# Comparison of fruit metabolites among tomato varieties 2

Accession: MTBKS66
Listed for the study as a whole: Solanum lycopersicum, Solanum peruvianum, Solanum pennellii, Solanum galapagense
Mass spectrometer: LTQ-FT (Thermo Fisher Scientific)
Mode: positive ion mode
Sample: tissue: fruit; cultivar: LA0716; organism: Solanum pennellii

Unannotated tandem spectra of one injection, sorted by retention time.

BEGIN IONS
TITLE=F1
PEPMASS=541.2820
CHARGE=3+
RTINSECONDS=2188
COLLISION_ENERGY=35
736.554 999
525.668 51
509.722 104
491.347 122
END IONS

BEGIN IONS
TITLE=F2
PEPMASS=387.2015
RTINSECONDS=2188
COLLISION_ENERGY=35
369.246 210
299.145 999
285.154 708
281.024 67
267.039 166
215.099 92
210.922 127
196.964 596
131.024 58
127.139 463
END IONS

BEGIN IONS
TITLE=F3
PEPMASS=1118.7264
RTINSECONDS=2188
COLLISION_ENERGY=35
1100.194 999
1037.260 179
992.604 307
956.562 108
843.616 375
688.359 292
656.569 160
650.883 111
599.361 174
591.474 134
349.009 230
END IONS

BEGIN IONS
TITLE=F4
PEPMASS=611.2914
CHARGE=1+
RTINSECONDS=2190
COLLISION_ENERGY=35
593.292 59
579.312 478
450.190 999
449.143 604
448.167 152
438.249 158
437.263 109
436.230 80
399.213 799
398.279 727
397.172 329
370.291 103
369.272 93
368.252 58
367.218 106
366.244 76
365.200 49
237.120 45
197.162 53
196.053 70
195.117 112
END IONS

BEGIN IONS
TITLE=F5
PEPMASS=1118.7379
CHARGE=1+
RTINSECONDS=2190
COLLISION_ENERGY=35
1100.557 495
956.251 683
862.362 565
840.266 490
691.984 531
625.583 227
604.846 999
576.443 718
575.365 706
477.271 895
END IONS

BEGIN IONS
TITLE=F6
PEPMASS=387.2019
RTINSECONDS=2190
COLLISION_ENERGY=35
369.112 174
299.134 999
285.254 378
266.760 127
215.118 55
211.055 137
197.098 486
131.096 64
127.109 386
END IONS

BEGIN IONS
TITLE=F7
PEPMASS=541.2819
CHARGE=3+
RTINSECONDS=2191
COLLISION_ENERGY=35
736.508 999
680.016 59
525.648 75
509.730 88
491.375 125
END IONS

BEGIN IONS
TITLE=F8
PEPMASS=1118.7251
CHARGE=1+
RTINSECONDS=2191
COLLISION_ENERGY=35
1086.559 999
1083.185 893
1071.853 266
1012.163 135
1006.083 447
986.336 229
966.282 156
956.601 356
903.537 505
865.966 230
809.470 481
708.925 714
586.285 292
502.810 142
END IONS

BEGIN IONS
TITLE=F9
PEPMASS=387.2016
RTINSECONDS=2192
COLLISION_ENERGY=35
369.100 186
299.074 999
285.061 381
281.093 69
267.162 58
215.140 86
210.864 75
197.018 329
127.167 244
END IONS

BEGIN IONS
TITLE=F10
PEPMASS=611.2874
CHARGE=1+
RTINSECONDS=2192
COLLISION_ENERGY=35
593.213 70
579.279 431
578.322 41
450.232 999
449.225 708
448.191 213
438.257 108
437.170 138
436.131 46
399.225 838
398.210 641
397.214 320
370.280 64
369.226 74
368.269 47
367.316 115
366.277 131
365.189 68
237.140 42
236.165 53
196.105 74
195.099 164
END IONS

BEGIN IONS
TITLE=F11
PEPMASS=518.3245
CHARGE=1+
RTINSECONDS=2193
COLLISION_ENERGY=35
500.355 999
184.093 333
END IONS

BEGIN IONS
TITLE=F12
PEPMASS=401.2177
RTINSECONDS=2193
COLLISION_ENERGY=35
384.980 50
382.739 57
373.001 45
369.131 62
317.154 999
299.215 76
240.163 42
210.963 54
END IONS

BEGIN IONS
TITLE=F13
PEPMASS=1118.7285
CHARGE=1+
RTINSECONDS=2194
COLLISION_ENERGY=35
956.254 401
906.383 449
795.514 181
611.188 115
555.497 999
393.059 367
END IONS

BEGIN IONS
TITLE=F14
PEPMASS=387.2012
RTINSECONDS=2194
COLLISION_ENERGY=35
369.196 218
341.128 44
309.241 48
299.212 999
285.048 628
274.073 42
266.959 119
215.182 136
211.099 80
196.855 691
127.120 399
END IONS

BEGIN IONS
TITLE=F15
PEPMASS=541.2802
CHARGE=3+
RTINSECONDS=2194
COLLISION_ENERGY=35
736.535 999
680.011 50
525.639 62
509.660 71
497.885 55
491.350 137
END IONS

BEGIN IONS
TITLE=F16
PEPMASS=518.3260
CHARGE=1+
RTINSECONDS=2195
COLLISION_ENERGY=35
500.285 999
184.191 343
END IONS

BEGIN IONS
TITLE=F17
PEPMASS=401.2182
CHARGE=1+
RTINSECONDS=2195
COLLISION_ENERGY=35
383.198 45
350.245 56
341.216 58
317.198 999
313.194 75
299.243 276
211.013 67
END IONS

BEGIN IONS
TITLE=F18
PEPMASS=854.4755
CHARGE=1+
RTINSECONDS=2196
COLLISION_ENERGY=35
822.352 302
813.793 175
790.223 284
766.349 195
752.260 801
745.662 507
734.437 999
722.633 199
716.257 419
709.148 277
685.722 569
657.174 261
614.208 226
575.293 181
563.637 414
548.362 722
524.204 213
479.692 246
451.209 277
429.326 337
358.223 456
264.208 854
END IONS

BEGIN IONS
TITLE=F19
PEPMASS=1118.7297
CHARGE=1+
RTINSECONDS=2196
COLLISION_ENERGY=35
1044.266 332
956.255 999
881.294 515
819.190 172
807.185 416
698.079 212
649.246 259
END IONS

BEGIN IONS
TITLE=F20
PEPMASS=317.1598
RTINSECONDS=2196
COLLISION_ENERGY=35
303.036 52
302.114 999
301.235 87
299.144 154
229.108 66
215.085 61
END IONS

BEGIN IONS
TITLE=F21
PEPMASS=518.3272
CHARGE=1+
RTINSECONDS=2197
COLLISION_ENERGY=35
500.321 999
184.081 354
END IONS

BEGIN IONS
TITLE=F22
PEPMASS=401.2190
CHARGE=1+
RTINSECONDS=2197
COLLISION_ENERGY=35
384.307 47
383.076 53
317.145 999
313.130 196
299.150 640
211.002 70
196.994 145
END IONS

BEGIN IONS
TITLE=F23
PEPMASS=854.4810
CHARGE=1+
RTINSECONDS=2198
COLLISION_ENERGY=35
836.361 306
825.631 124
822.705 531
819.416 146
808.261 229
794.522 108
774.147 239
766.371 121
752.262 999
749.419 325
734.352 177
715.797 170
696.469 160
681.356 324
595.880 328
577.200 136
560.716 101
548.832 126
548.003 491
362.097 162
264.193 714
246.274 102
END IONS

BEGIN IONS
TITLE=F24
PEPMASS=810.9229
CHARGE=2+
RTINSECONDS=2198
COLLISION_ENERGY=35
1221.532 65
1165.507 102
1164.537 185
1065.502 70
994.454 47
794.059 41
793.162 90
788.015 154
737.465 101
736.554 999
727.630 65
722.653 112
680.996 43
680.058 508
665.922 137
END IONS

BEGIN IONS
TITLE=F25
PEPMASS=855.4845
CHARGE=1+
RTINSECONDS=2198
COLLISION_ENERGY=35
836.994 619
814.392 373
811.120 319
796.274 315
789.911 415
753.370 261
739.061 268
723.349 274
704.507 251
695.149 251
683.165 202
658.155 196
625.530 333
599.156 192
577.212 721
553.802 999
531.391 205
512.979 538
502.242 231
460.206 513
459.252 226
310.927 197
END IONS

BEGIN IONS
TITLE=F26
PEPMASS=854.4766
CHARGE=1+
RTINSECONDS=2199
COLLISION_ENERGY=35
831.840 448
823.063 211
817.810 130
813.887 169
772.307 88
766.494 167
752.221 968
734.213 310
697.560 382
693.466 79
692.460 112
691.668 47
680.467 75
626.899 88
560.737 443
474.893 97
461.547 99
431.086 143
425.304 69
264.221 999
258.307 155
END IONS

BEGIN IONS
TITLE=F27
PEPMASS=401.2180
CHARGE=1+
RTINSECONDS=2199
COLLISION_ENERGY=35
385.106 58
382.868 78
360.408 40
357.009 57
317.120 999
313.089 213
299.169 448
229.043 45
211.029 70
197.101 113
127.093 126
END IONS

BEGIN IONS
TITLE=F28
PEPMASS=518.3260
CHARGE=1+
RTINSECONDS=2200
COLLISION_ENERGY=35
500.373 999
184.065 348
END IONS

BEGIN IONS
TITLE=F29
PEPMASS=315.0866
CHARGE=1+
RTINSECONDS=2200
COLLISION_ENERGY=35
301.175 59
300.112 999
END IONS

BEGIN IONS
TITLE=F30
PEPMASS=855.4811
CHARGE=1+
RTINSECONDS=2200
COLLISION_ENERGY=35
838.697 369
837.622 724
836.753 431
823.450 264
782.129 469
781.473 573
753.370 307
749.684 316
719.297 298
717.527 314
716.872 793
702.068 701
693.029 320
681.494 999
645.217 620
598.931 305
589.117 370
537.003 449
519.746 281
507.267 284
437.319 382
405.358 365
END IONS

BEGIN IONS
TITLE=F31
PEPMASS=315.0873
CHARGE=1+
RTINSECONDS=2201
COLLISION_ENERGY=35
301.047 72
300.040 999
END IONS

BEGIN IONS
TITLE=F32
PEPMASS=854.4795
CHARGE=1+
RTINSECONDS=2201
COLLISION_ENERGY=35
837.224 173
836.438 797
818.523 364
798.620 373
793.383 242
774.642 416
752.713 380
734.474 999
722.455 332
713.065 396
693.368 293
683.909 255
682.431 425
648.347 288
611.180 353
595.410 305
553.594 739
475.747 279
441.412 191
349.208 165
308.037 391
264.050 679
END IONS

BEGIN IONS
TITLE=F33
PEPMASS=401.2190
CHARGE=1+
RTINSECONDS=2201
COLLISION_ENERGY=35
383.189 121
361.194 62
357.346 213
331.154 58
325.262 145
323.238 52
318.162 177
317.221 832
313.119 598
299.072 999
211.076 135
196.953 104
150.953 75
END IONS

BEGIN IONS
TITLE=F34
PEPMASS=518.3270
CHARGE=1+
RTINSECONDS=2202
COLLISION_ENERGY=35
500.299 999
184.143 350
END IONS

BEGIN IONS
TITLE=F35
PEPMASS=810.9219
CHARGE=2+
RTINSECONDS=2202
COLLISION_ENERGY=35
1222.584 73
1221.498 119
1165.489 160
1164.466 282
1066.456 60
1065.411 113
994.443 58
801.774 47
794.051 63
793.221 106
788.490 160
787.803 182
737.006 631
736.370 999
727.730 69
722.831 198
680.907 87
680.068 799
666.057 251
308.242 48
END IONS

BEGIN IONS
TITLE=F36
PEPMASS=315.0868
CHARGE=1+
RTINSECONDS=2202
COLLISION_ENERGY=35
301.188 64
300.116 999
END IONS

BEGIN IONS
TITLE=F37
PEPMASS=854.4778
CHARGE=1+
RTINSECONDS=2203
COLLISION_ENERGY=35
837.434 413
836.583 957
835.856 999
829.005 722
811.511 342
808.337 814
795.438 443
766.442 294
756.638 282
752.538 279
734.307 248
708.930 514
692.665 198
627.134 323
608.340 184
598.420 339
577.134 710
507.445 403
417.047 284
264.264 991
262.251 423
255.094 228
END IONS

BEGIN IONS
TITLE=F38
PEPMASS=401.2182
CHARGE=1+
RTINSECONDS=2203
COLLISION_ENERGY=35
393.054 59
391.886 59
387.315 43
385.953 109
383.125 172
382.017 57
371.248 159
359.197 131
341.297 68
331.120 74
318.371 144
317.287 832
314.322 48
313.209 581
299.106 999
294.779 47
271.169 43
255.266 84
240.109 97
197.051 126
151.184 57
127.142 257
END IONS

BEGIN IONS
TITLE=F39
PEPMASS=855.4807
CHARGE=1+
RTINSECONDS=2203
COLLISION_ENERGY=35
837.484 755
823.380 300
811.496 922
800.785 742
781.756 289
739.549 332
735.619 437
692.829 356
660.177 460
655.329 415
623.474 397
599.763 657
595.698 602
576.979 470
571.218 664
507.074 354
501.360 398
477.296 296
360.354 748
325.120 349
265.103 999
264.214 554
END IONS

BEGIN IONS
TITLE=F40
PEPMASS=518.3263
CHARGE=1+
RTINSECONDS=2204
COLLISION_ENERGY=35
500.398 999
184.088 374
END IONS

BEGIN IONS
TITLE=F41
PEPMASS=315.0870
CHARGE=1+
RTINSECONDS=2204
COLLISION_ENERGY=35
301.142 77
300.056 999
END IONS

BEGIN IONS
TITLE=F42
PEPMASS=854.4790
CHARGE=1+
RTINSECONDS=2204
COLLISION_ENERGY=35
837.666 189
836.509 237
835.814 135
808.157 137
792.242 75
785.482 153
752.267 999
734.357 256
674.094 65
659.139 45
650.556 123
642.553 168
560.471 118
554.865 172
535.883 50
413.146 89
379.432 145
372.053 47
305.093 49
270.279 92
264.104 764
END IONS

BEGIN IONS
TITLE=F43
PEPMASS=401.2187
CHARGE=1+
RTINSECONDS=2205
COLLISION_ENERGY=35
392.131 141
383.005 166
372.989 45
369.094 42
356.988 56
356.333 65
355.342 67
328.297 95
325.662 51
318.227 75
317.144 881
315.935 60
313.287 999
299.082 870
290.282 44
285.283 162
284.137 86
253.314 52
211.039 511
197.011 179
127.006 503
END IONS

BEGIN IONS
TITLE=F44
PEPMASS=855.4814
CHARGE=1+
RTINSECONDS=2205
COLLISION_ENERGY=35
837.460 999
835.358 250
823.417 588
781.395 230
775.225 272
753.356 529
718.117 282
714.571 234
700.605 244
693.509 861
679.878 533
676.134 691
646.387 365
611.009 673
599.327 289
540.925 344
510.564 401
495.484 206
454.673 303
376.735 326
356.422 229
264.170 354
END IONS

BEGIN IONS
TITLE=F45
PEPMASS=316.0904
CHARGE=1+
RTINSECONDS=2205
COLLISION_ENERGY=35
302.188 59
301.119 999
300.220 122
END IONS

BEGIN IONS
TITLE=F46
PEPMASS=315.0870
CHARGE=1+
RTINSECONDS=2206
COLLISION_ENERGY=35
301.193 65
300.101 999
END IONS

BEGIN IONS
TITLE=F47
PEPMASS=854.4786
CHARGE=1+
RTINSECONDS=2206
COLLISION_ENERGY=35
836.349 346
826.559 68
822.404 425
790.084 145
752.308 999
734.435 159
708.300 313
692.256 86
670.708 150
643.389 92
641.647 111
637.352 285
574.991 72
540.156 185
363.268 89
276.173 203
264.065 57
END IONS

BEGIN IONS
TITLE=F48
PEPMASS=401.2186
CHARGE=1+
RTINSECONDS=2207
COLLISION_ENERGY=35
384.948 41
382.700 82
373.216 42
357.296 48
348.262 53
318.275 88
317.097 540
313.265 728
308.807 53
299.085 999
285.241 305
281.071 43
243.249 47
224.993 53
215.210 60
211.265 65
196.930 268
167.006 44
136.975 60
127.106 524
END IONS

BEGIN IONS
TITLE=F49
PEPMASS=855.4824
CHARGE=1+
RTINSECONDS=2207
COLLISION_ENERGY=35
837.502 740
826.248 265
817.936 444
794.211 279
793.138 338
781.409 660
773.864 274
769.317 507
753.269 999
749.684 285
717.283 428
715.750 284
711.144 281
697.275 423
645.117 233
629.600 305
617.768 192
616.288 233
614.754 348
548.937 857
357.187 226
311.229 227
END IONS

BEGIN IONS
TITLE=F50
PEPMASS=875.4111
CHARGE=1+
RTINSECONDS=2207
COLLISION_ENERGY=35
857.417 310
856.081 222
845.620 312
830.534 393
800.442 591
744.912 259
743.947 556
727.196 317
713.606 999
695.841 460
672.643 219
669.605 562
665.712 259
611.507 329
596.410 307
592.055 306
565.259 344
549.300 492
497.417 210
486.152 245
469.293 265
262.022 263
END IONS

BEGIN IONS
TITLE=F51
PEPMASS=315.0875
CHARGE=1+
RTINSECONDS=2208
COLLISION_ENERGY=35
301.117 56
300.105 999
END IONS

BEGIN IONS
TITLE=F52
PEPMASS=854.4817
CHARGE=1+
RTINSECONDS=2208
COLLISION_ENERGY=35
836.409 999
827.398 349
813.078 190
811.323 189
766.410 406
754.224 194
752.044 621
734.201 68
700.263 205
693.262 75
692.537 81
681.343 263
664.320 236
473.274 95
469.204 108
428.139 211
265.208 269
264.165 423
END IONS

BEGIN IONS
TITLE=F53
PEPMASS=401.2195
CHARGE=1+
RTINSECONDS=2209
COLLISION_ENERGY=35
391.886 145
385.110 42
383.295 159
378.749 73
376.831 55
372.858 45
372.087 72
369.178 86
360.282 67
318.292 96
317.050 388
313.133 999
299.235 644
285.070 98
225.148 65
210.930 199
197.095 157
127.057 444
END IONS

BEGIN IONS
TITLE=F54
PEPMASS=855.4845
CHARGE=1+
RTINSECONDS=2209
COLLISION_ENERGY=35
838.525 83
837.386 999
833.392 292
823.175 139
809.362 52
801.500 155
749.348 106
735.421 139
719.486 172
717.302 227
716.687 55
713.185 72
693.359 206
692.376 77
648.398 266
646.181 103
629.283 122
608.130 97
582.943 323
533.289 75
502.942 197
359.225 167
END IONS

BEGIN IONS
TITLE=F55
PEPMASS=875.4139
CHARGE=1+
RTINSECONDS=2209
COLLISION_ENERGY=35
857.879 340
856.904 192
814.406 196
801.311 100
769.094 195
712.612 69
669.250 193
633.891 115
597.333 999
583.289 158
563.429 195
556.245 172
551.163 198
548.923 167
538.825 81
536.664 672
487.228 414
471.294 98
457.300 232
415.712 106
398.344 224
387.351 99
END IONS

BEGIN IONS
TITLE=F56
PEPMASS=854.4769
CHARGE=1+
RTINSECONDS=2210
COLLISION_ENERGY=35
836.548 335
835.930 162
822.782 542
762.625 169
752.537 829
734.580 235
711.271 171
692.528 759
674.289 347
655.973 999
645.549 470
639.249 91
592.892 309
550.962 257
413.173 357
410.404 239
393.445 258
334.030 258
256.010 349
246.130 352
END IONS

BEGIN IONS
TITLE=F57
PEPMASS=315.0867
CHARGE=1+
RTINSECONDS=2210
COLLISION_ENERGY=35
301.046 74
300.036 999
END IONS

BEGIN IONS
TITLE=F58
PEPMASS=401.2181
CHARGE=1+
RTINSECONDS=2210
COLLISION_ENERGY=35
385.955 53
369.124 69
357.178 70
342.783 61
341.059 75
331.356 101
324.020 58
321.177 81
318.129 91
317.061 209
313.266 999
299.133 379
285.091 142
271.036 40
211.183 148
196.987 223
127.083 353
END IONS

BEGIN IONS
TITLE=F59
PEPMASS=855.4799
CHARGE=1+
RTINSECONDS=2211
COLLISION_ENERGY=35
837.269 706
823.189 943
809.948 505
809.207 325
796.485 512
767.513 983
753.712 787
741.584 814
613.538 669
599.190 788
595.271 326
575.112 325
574.148 314
555.261 532
546.641 673
512.073 671
498.943 763
471.201 445
453.162 999
395.227 533
274.194 564
247.192 534
END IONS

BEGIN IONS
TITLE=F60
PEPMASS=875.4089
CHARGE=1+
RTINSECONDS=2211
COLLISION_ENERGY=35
857.630 426
856.892 364
831.088 233
830.131 635
828.037 408
801.418 777
800.253 382
786.670 393
776.927 214
749.609 449
747.249 347
733.417 171
713.567 193
647.303 170
604.529 485
597.317 999
596.215 470
565.092 176
551.258 443
537.227 338
495.878 482
375.304 723
END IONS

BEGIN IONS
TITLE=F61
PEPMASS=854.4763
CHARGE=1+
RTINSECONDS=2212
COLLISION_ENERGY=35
837.969 561
836.538 999
835.632 253
819.656 120
810.297 222
804.349 153
766.452 464
752.239 113
734.200 323
692.792 74
672.558 109
661.496 271
655.943 267
643.630 417
576.374 227
562.442 352
500.596 195
484.876 322
477.958 109
474.094 252
352.182 210
256.253 152
END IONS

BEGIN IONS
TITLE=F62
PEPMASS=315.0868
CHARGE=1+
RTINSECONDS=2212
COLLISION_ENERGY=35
301.065 62
300.056 999
END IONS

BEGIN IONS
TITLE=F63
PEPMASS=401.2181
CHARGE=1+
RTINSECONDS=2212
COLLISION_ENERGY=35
393.399 134
392.098 45
387.120 98
385.947 84
383.223 213
381.966 83
359.942 64
344.293 83
331.352 64
318.138 57
317.163 759
313.151 999
302.178 48
300.783 72
299.253 577
287.016 53
285.145 128
210.961 220
197.049 188
133.129 44
131.029 109
127.061 257
END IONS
